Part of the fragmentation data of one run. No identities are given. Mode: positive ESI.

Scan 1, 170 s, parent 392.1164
# m/z (Th)	norm. int. (%)
133.0572	33
147.9934	24
162.0048	31
162.0317	32
167.0348	25
169.0203	24
175.0635	34
184.9775	29
185.0418	100
186.0541	35
194.0266	24
199.0187	25
203.0580	29
231.0507	27
233.0352	74
243.0424	25
245.0661	24
251.0592	27
261.0698	37
268.0670	45
277.0720	32
323.0680	41

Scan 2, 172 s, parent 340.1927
# m/z (Th)	norm. int. (%)
129.0563	3
155.0666	8
173.0809	25
211.1539	4
217.1088	100
218.1068	12
261.1269	11
277.1272	4
305.1160	3
323.1712	42
324.1702	6
338.0593	4

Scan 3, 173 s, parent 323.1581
# m/z (Th)	norm. int. (%)
85.0271	10
155.0759	14
173.0797	41
174.0870	8
179.0667	8
217.1053	100
218.1081	4
219.1094	3
232.0360	8
239.0115	8
261.1350	12
262.1429	6
279.0725	6
281.0527	10

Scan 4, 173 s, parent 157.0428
# m/z (Th)	norm. int. (%)
105.0200	32
115.0405	32
124.9990	11
129.0136	16
133.0499	100

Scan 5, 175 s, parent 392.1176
# m/z (Th)	norm. int. (%)
117.0535	10
144.0333	20
162.0370	14
167.0333	12
171.0110	13
171.0431	20
178.0223	14
180.0164	10
195.0504	16
201.0201	11
208.0349	18
215.0354	13
219.0319	11
222.0508	16
226.0441	15
240.0347	14
268.0712	100
271.0811	27
281.0496	16
303.0682	10
305.0519	11
357.0444	13

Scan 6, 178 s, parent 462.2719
# m/z (Th)	norm. int. (%)
103.0244	10
147.0553	40
165.0638	21
175.0776	13
189.1006	16
191.0765	27
234.1287	12
235.0944	17
242.0437	13
341.1591	14
367.1804	3
378.8672	8
393.2116	13
408.9174	6
409.2251	100
410.2254	18
411.2331	10
444.2436	19
462.2730	44

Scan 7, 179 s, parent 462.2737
# m/z (Th)	norm. int. (%)
145.0681	10
146.0675	11
147.0473	31
189.0908	22
191.0728	44
212.0059	5
235.1034	11
239.0738	9
249.1604	7
277.1419	5
321.1674	5
327.0849	5
387.0133	5
404.9162	8
409.2255	100
409.9032	5
410.2304	22
411.2323	6
426.1151	5
443.2999	6
460.2798	5
462.2724	51

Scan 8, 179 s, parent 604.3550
# m/z (Th)	norm. int. (%)
133.0878	46
199.0919	29
240.7564	19
268.0866	12
290.1285	20
303.0213	19
317.1141	14
331.2166	18
355.2729	15
359.1627	18
367.1850	19
369.2151	10
460.0355	13
469.1806	14
503.3043	14
530.0328	16
566.1501	11
574.9141	7
587.3256	45
588.3183	11
600.7779	6
604.3475	100

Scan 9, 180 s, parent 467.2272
# m/z (Th)	norm. int. (%)
155.0682	12
181.0437	10
299.8488	5
373.0511	8
383.2498	12
433.1620	9
443.0137	5
464.9973	5
465.2627	17
467.2276	100

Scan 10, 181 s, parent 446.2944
# m/z (Th)	norm. int. (%)
87.0475	20
104.0792	11
117.0954	16
147.0999	28
249.0834	8
249.1428	11
255.1237	14
261.0964	8
265.1573	24
268.1407	14
269.0797	12
271.0835	8
289.0593	12
297.1910	18
298.1840	10
360.9547	13
388.0214	11
404.1056	9
417.0241	10
429.2638	84
430.2738	14
446.3008	100

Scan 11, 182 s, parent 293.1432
# m/z (Th)	norm. int. (%)
90.0570	39
132.0744	42
133.0828	32
134.0873	29
177.1159	48
189.0500	19
190.9931	21
207.0513	68
215.0555	21
215.0871	32
222.1393	32
224.8976	35
225.0063	19
227.0121	27
233.0650	85
251.0884	26
271.1254	83
273.0475	39
277.1000	39
291.1093	36
291.1695	25
293.1445	100

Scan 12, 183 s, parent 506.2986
# m/z (Th)	norm. int. (%)
101.0447	13
133.0803	10
146.0749	9
147.0481	33
158.0763	10
189.0981	22
191.0715	30
192.1367	8
220.0331	8
235.1008	9
237.0883	11
277.1469	10
297.1256	9
316.0425	11
371.1975	10
411.2122	13
453.2586	100
454.2534	51
455.2451	11
474.2709	10
504.3001	8
506.2935	44

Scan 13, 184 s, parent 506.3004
# m/z (Th)	norm. int. (%)
101.0476	9
121.0296	10
145.0744	10
147.0462	41
176.0545	9
189.0941	8
191.0804	12
191.1429	13
209.1533	7
221.1448	7
235.1023	12
246.0725	11
247.1915	8
250.0091	8
284.0385	7
392.9629	9
411.2149	7
453.2526	94
454.2442	27
455.2512	8
490.9909	9
506.2959	100

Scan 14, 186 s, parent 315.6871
# m/z (Th)	norm. int. (%)
89.0629	55
177.1098	43
188.1026	80
194.9958	53
197.1087	60
205.0461	29
207.0556	88
213.0021	55
226.9855	32
231.0184	67
239.1515	40
245.1509	55
251.0829	97
277.1018	100
281.1898	31
291.9437	36
295.0517	18
307.6847	72

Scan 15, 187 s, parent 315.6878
# m/z (Th)	norm. int. (%)
89.0566	21
133.0849	100
147.0341	39
166.0893	47
177.1139	69
179.1124	15
188.1081	31
205.0402	29
208.0564	23
213.0191	31
231.0134	33
232.1284	34
233.0782	93
237.0302	38
254.0365	22
254.1390	59
256.8231	17
277.0963	31
279.0274	24
291.0746	29
309.1313	21
309.2065	28

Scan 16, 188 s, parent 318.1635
# m/z (Th)	norm. int. (%)
89.0608	80
135.1008	100
140.0214	63
205.0852	63
212.0363	69
232.0636	26
257.0474	74
259.0175	26
300.1574	72
309.8918	51

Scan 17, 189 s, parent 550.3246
# m/z (Th)	norm. int. (%)
133.0869	7
145.0743	17
147.0469	21
165.0618	11
189.0977	8
190.0971	8
191.0712	24
191.0890	15
192.0747	10
233.1155	7
235.1048	10
279.1171	6
344.9345	9
367.1974	6
407.0228	6
415.1221	6
456.2629	7
488.1529	6
497.2751	63
498.2895	21
548.2230	7
550.3229	100

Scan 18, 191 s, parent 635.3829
# m/z (Th)	norm. int. (%)
89.0627	17
133.0861	55
135.1012	11
177.1115	40
195.1225	14
219.1131	7
221.1460	10
223.1344	8
265.1675	8
281.1603	9
289.0988	10
309.1902	15
326.1630	8
333.0847	9
353.2144	8
411.1874	8
441.2850	9
473.2502	8
529.3298	8
574.3459	7
592.3568	11
635.3922	100

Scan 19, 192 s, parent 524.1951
# m/z (Th)	norm. int. (%)
110.0729	20
115.0412	22
117.0913	49
173.0526	62
174.0508	24
177.0391	23
191.0572	77
197.0570	63
229.0702	50
259.0460	26
261.1041	20
275.0776	35
285.0630	67
303.0734	35
331.1070	100
332.1032	50
333.0478	20
356.1228	92
375.0953	92
376.1046	38
393.1089	61
506.3374	21

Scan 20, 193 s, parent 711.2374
# m/z (Th)	norm. int. (%)
173.0464	20
191.0624	36
209.0742	7
233.0652	12
257.0716	15
259.0481	7
261.1015	10
275.0783	12
279.1104	9
285.0655	45
287.0536	10
303.0743	20
303.1112	28
304.1127	7
329.0455	7
331.1086	96
332.1103	13
333.0860	15
375.1012	87
376.0985	12
393.1071	21
711.2365	100

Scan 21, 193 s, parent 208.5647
# m/z (Th)	norm. int. (%)
111.0026	9
150.1027	9
153.0391	11
162.0075	16
173.0460	17
174.0472	14
176.0526	11
191.0592	100

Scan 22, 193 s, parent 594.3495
# m/z (Th)	norm. int. (%)
133.0865	13
147.0507	38
147.0788	19
165.0618	29
182.0523	12
189.0963	13
191.0746	30
233.1283	16
234.1229	13
235.1070	25
275.0821	32
277.1536	17
323.1538	12
359.1277	12
367.1837	19
375.0934	13
495.3026	18
499.2576	19
541.3012	64
542.3006	24
543.2967	12
594.3431	100

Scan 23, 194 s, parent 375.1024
# m/z (Th)	norm. int. (%)
155.1011	15
161.0595	10
177.0844	16
191.0617	56
193.0844	26
209.0749	42
257.0609	4
270.8135	8
275.0847	11
302.0577	12
303.1237	22
305.0595	10
331.1084	10
332.1210	10
333.0848	10
349.1082	19
375.1056	100

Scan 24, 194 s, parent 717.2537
# m/z (Th)	norm. int. (%)
175.0395	3
179.0660	6
203.0326	3
205.0060	9
219.0257	3
249.0710	11
277.0898	3
321.0898	6
333.1146	6
359.1296	14
381.1126	100
382.1171	13
383.1182	4

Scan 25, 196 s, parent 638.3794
# m/z (Th)	norm. int. (%)
103.0196	34
119.0125	13
145.0687	16
147.0441	35
181.0463	17
189.0876	12
190.0961	12
191.0755	97
192.0725	13
221.1328	11
234.1231	13
235.1039	33
275.1235	18
276.1422	18
279.1377	13
310.9926	12
365.1309	16
365.2044	12
543.2751	11
585.3311	67
586.3354	13
638.3810	100

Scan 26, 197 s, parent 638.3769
# m/z (Th)	norm. int. (%)
121.0264	7
145.0712	13
147.0479	40
169.0349	7
176.9779	10
178.1150	7
189.0923	13
191.0725	20
192.0763	6
219.0267	6
231.1035	8
235.1033	11
236.0977	7
329.2016	7
351.1068	6
366.9506	6
585.3290	43
586.3318	18
587.3268	7
588.3253	7
594.2406	11
638.3801	100

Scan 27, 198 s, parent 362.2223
# m/z (Th)	norm. int. (%)
89.0613	100
90.0648	30
102.0720	11
117.0928	14
133.0872	56
134.0921	8
135.1037	13
155.0981	16
162.0651	12
175.1113	9
177.1110	65
195.1212	9
221.1361	21
239.1505	11
247.1521	11
265.0647	10
265.1771	15
266.1748	13
309.1653	9
313.9456	10
327.2060	22
360.1346	18

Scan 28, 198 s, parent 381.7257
# m/z (Th)	norm. int. (%)
89.0613	53
90.0613	34
113.0587	13
115.0781	21
133.0868	100
177.1137	39
179.0691	17
179.1217	25
188.1042	15
193.0114	17
210.1250	23
221.1342	41
226.0995	19
232.1355	21
239.1472	38
284.1239	19
305.1394	13
313.9780	18
338.1257	13
340.7232	22
359.2075	17
373.2179	17

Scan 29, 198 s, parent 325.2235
# m/z (Th)	norm. int. (%)
85.0983	52
93.0685	15
99.0465	64
131.1072	44
133.0808	45
153.1662	41
164.9252	25
175.1330	100
195.1255	38
250.1187	43
265.2454	36
267.1548	38

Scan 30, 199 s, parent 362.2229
# m/z (Th)	norm. int. (%)
89.0613	100
97.0677	24
113.0588	19
131.0758	15
133.0878	89
134.0913	15
157.0906	22
164.1046	24
177.1162	62
178.1185	26
201.1089	21
221.1359	52
260.2080	19
265.1837	15
266.1811	22
271.0692	19
272.0825	12
283.1753	17
300.1071	20
309.1858	22
327.2081	14
346.0114	16

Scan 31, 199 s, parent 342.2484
# m/z (Th)	norm. int. (%)
86.0583	15
89.0603	20
137.0552	8
143.0017	11
175.1272	14
177.0150	16
178.9955	14
181.0525	15
216.0929	13
222.9447	8
227.1351	9
237.1736	13
265.0962	16
278.9301	13
287.1646	7
320.0598	11
324.1029	9
325.2205	100
326.2272	23
329.2752	7
340.2209	12

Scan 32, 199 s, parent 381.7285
# m/z (Th)	norm. int. (%)
87.0438	34
89.0578	100
117.0913	25
131.0701	15
133.0860	38
173.0805	27
174.0818	25
177.1183	96
178.1114	36
195.1292	19
207.0521	35
217.0992	42
256.1716	40
262.1273	47
276.1544	30
283.1776	44
305.1597	24
329.2122	28
354.3918	27
363.2219	38
373.7091	21
376.2023	40

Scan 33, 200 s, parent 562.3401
# m/z (Th)	norm. int. (%)
109.0304	15
137.0595	11
171.0802	17
188.1071	15
219.1246	20
221.1299	16
228.9118	17
259.0932	15
265.1624	10
285.0658	19
355.1523	11
373.1581	10
416.0994	12
434.2066	21
448.2901	13
471.2332	12
545.3167	16
546.3241	18
549.1292	13
559.2693	10
560.2479	45
562.3370	100

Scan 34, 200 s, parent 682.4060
# m/z (Th)	norm. int. (%)
121.0309	6
147.0486	7
175.0940	5
189.0945	5
191.0725	21
192.0729	6
235.1017	5
283.0615	4
321.1642	5
325.1677	4
339.1825	5
365.1588	4
418.9291	4
447.4144	5
448.9767	4
585.2458	4
589.3095	5
629.3651	36
630.3583	14
632.3724	4
640.2938	4
682.4007	100

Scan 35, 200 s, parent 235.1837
# m/z (Th)	norm. int. (%)
86.0963	27
97.4289	1
217.1060	3
235.1815	100

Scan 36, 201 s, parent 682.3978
# m/z (Th)	norm. int. (%)
147.0476	26
189.0638	16
189.0940	27
191.0782	38
191.1024	13
235.0989	22
255.1135	26
279.1310	14
327.1019	15
340.9532	11
367.1782	16
387.0504	10
435.1376	12
520.9186	11
554.9721	13
587.3085	12
598.1909	15
610.7415	10
629.3616	59
641.1323	10
644.0223	14
682.4077	100

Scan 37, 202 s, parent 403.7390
# m/z (Th)	norm. int. (%)
89.0554	26
90.0606	12
106.0603	13
133.0837	100
145.9810	16
177.1116	44
178.1173	22
185.0727	13
196.1353	15
219.1181	12
252.1144	12
254.1460	16
263.1509	31
276.1622	34
283.1786	13
305.1652	14
321.1211	13
351.1992	11
381.1899	15
381.6983	18
395.2311	13
395.7311	22

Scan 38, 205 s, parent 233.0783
# m/z (Th)	norm. int. (%)
86.0974	15
156.0736	7
163.0394	3
173.0859	5
229.0315	5
233.0799	100

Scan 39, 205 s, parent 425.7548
# m/z (Th)	norm. int. (%)
89.0630	17
111.0432	16
131.0669	13
133.0861	100
134.0912	23
177.1153	32
178.1170	51
189.0453	15
221.1214	13
231.0626	15
239.1538	24
245.1003	36
251.0708	15
254.1435	14
261.1295	15
272.9249	16
340.8326	23
353.2061	13
364.1770	13
415.7323	15
417.2282	24
417.7626	22

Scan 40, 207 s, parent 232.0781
# m/z (Th)	norm. int. (%)
111.0420	31
129.0227	28
145.0192	19
147.0404	26
165.0426	19
173.0491	81
181.0502	26
183.0306	22
191.0598	100
209.0627	13
219.0636	5
232.0807	34

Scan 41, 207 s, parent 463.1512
# m/z (Th)	norm. int. (%)
157.0853	11
173.0467	12
179.0637	9
181.0493	8
191.0577	42
209.0685	26
235.0814	9
285.0606	32
286.0696	22
287.0468	10
303.0746	42
305.0464	12
307.1407	66
308.1498	25
335.0522	11
347.0696	12
419.1588	39
420.1749	8
430.8325	8
438.0396	8
444.2691	8
463.1549	100

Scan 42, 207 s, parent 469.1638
# m/z (Th)	norm. int. (%)
157.0844	9
179.0611	39
185.0795	11
195.0520	8
238.1023	9
249.0702	12
263.0816	9
264.0910	7
289.0745	8
293.0608	45
308.0120	7
312.0789	8
317.0532	11
318.0739	9
335.0655	12
359.2513	9
383.0463	7
393.2242	8
421.1505	15
431.3611	7
466.2550	8
469.1681	100

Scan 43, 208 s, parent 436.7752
# m/z (Th)	norm. int. (%)
89.0593	58
100.1154	25
133.0885	100
133.8914	9
157.1187	13
168.0780	16
177.1107	32
182.0579	11
217.1031	17
235.0914	9
239.1513	22
243.1531	38
263.0938	15
263.1274	13
283.1875	10
294.9716	13
309.1945	12
348.8434	4
387.1505	17
392.1556	13
419.0866	15

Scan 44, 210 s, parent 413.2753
# m/z (Th)	norm. int. (%)
131.1062	37
133.0832	33
169.1243	15
175.0913	8
175.1384	22
177.1083	28
190.0505	10
205.1561	22
209.1532	9
219.1275	8
219.1775	9
222.1394	6
227.1387	14
247.1366	10
265.1653	23
279.0310	15
281.0703	8
283.1664	9
313.2083	9
322.0907	3
413.2710	100

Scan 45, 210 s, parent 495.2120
# m/z (Th)	norm. int. (%)
91.0527	1
109.0664	1
121.0383	1
131.0508	3
137.0598	22
139.0509	12
140.0496	2
144.1119	2
151.0350	2
163.0716	4
164.0841	1
191.0688	2
261.1448	1
295.0762	1
297.1489	2
339.1542	2
359.1529	1
365.0359	2
428.2303	1
451.2268	2
477.2077	3
495.2147	100

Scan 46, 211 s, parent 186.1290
# m/z (Th)	norm. int. (%)
93.0311	13
99.0615	10
127.0934	17
141.0154	13
145.0872	6
161.0957	3
163.1127	52
163.9418	27
164.1174	26
167.0682	13
181.1248	59
182.1283	7
186.1299	100

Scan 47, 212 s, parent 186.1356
# m/z (Th)	norm. int. (%)
103.0605	24
121.0676	11
129.0520	13
163.1125	100
177.0109	16
180.1095	19
181.1235	65
182.1274	20
186.1329	93

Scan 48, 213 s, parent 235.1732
# m/z (Th)	norm. int. (%)
86.0963	100
136.0034	13
190.9606	8
215.0587	11

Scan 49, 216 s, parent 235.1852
# m/z (Th)	norm. int. (%)
86.0969	12
87.0985	4
125.0335	3
169.1284	1
173.0933	1
207.0566	2
217.1093	2
235.1834	100

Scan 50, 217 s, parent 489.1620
# m/z (Th)	norm. int. (%)
179.1141	20
211.0323	12
251.0812	100
252.0880	21
253.0811	10
255.0464	11
259.1127	11
261.1370	8
273.0616	32
274.0080	12
280.7875	8
285.0513	8
303.0675	9
311.1086	11
317.0846	11
323.0242	9
361.1075	44
446.2375	9
472.2464	12
486.2122	10
486.3129	9
489.1617	89

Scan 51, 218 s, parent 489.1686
# m/z (Th)	norm. int. (%)
179.0981	9
231.9613	9
251.0768	51
252.0833	11
255.0572	11
273.0458	12
273.0674	11
290.8785	9
291.0763	8
294.1686	9
300.9591	7
340.1058	10
360.1107	6
361.1151	24
371.7280	10
391.2301	9
421.2035	7
435.2414	7
458.7307	12
471.3342	6
487.1358	8
489.1686	100

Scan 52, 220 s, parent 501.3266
# m/z (Th)	norm. int. (%)
87.0822	17
89.0589	45
131.1082	34
149.0393	19
175.1298	26
177.1118	28
179.1290	16
195.1212	13
243.1223	15
261.1284	13
264.1927	17
283.1288	22
293.1061	16
325.2346	26
343.0718	18
393.2128	15
409.2452	18
415.2627	25
453.2623	15
482.0597	12
499.2452	19
501.3240	100

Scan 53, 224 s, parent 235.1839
# m/z (Th)	norm. int. (%)
86.0988	11
176.1136	3
210.0179	2
229.9921	3
235.1799	100

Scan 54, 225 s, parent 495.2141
# m/z (Th)	norm. int. (%)
89.0545	3
121.0392	9
122.0395	3
137.0637	16
139.0529	3
151.0816	4
163.0776	7
185.0230	5
189.0855	3
217.0807	4
239.1481	5
272.1556	3
274.1580	3
322.1184	4
350.2038	3
453.0098	4
475.9976	3
477.2004	25
478.2065	7
480.1961	3
482.2720	3
495.2117	100

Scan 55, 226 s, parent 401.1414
# m/z (Th)	norm. int. (%)
313.1260	100
314.1296	14
401.1444	39

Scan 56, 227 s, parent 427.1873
# m/z (Th)	norm. int. (%)
89.0555	4
98.0593	9
112.0738	3
113.0694	15
123.0430	4
133.0844	6
135.0921	4
137.0603	73
138.0615	4
181.0461	3
183.0990	3
219.1051	3
221.1316	4
248.1325	9
249.1236	86
250.1233	25
255.1283	3
265.1578	5
291.1401	37
292.1364	11
349.0733	3
427.1886	100

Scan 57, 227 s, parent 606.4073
# m/z (Th)	norm. int. (%)
117.0941	6
131.1058	5
133.0856	6
155.1402	6
161.1176	6
177.1072	7
179.0266	7
259.0780	4
285.0717	6
331.1762	5
354.9979	4
378.8799	4
398.1617	6
429.1373	6
440.2270	5
443.2595	5
457.3159	5
501.3077	7
589.2946	5
589.3751	19
590.3798	16
606.4044	100

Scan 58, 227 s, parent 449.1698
# m/z (Th)	norm. int. (%)
163.0767	8
166.9615	17
179.0683	13
223.0772	21
245.1478	21
249.1289	14
291.0728	17
369.1516	16
392.0003	14
395.2121	13
401.1810	16
408.1164	10
428.3563	11
449.1678	100

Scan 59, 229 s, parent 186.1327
# m/z (Th)	norm. int. (%)
97.0517	16
127.0927	7
128.0958	9
145.1068	19
151.1135	11
163.1144	100
164.1153	17
181.1284	23
182.1190	5
186.1291	48

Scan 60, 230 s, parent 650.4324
# m/z (Th)	norm. int. (%)
89.0598	16
107.0691	8
122.0266	10
131.0710	9
131.1002	9
131.1159	11
133.0857	19
134.0896	8
161.1198	11
175.0871	10
177.1164	21
219.1266	9
239.1457	8
273.1109	8
275.1302	8
312.2542	10
336.0234	10
546.3250	8
611.1415	11
633.3895	12
633.4117	12
650.4296	100

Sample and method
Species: Homo sapiens
Instrument: maXis
Preparation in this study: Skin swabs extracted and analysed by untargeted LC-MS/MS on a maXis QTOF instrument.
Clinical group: psoriasis
Material: skin swab
Title: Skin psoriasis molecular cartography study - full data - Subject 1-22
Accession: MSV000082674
